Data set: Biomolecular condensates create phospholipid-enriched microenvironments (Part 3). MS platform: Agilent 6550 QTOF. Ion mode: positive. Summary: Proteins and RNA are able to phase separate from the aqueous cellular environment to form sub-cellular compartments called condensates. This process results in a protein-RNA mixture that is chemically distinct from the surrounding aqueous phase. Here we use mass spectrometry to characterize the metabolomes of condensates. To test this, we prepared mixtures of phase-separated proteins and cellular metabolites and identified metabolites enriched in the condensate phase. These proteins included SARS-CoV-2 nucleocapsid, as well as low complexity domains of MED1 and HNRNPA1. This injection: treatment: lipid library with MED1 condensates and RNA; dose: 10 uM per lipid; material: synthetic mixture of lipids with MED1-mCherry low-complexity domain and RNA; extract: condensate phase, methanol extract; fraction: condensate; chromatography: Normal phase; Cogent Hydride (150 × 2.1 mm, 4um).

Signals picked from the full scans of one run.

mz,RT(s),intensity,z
202.107,419,4.2e4,-
249.108,424,2.9e4,-
143.082,425,5.6e4,-
132.066,425,4.9e4,-
173.092,426,1.9e4,-
1300.928,429,2.5e4,-
646.402,430,3.4e4,-
317.057,431,6.7e4,-
609.146,431,3.5e4,-
901.237,431,2.7e4,-
138.091,431,1.8e4,-
602.431,433,3.5e4,2
188.072,435,2.8e4,-
205.097,435,2.3e4,-
710.417,435,1.6e4,-
163.096,436,1.9e4,-
134.081,437,6.8e4,-
746.384,437,4.0e4,-
191.094,437,2.2e4,-
638.395,440,2.5e4,-
636.344,441,5.3e4,1
331.259,442,3.2e4,-
300.166,446,2.7e4,-
120.081,449,3.0e4,-
458.254,449,2.0e4,-
319.116,451,6.3e4,-
236.096,452,4.0e4,-
624.444,452,3.5e4,2
419.075,452,1.7e4,-
379.082,452,1.7e4,-
420.332,453,1.8e4,-
182.081,458,4.6e4,-
302.197,458,2.6e4,-
165.055,458,1.5e4,-
680.370,459,4.8e4,1
690.427,459,2.5e4,-
372.186,459,1.6e4,-
427.389,464,2.5e4,-
361.212,464,1.8e4,-
415.213,464,1.3e4,-
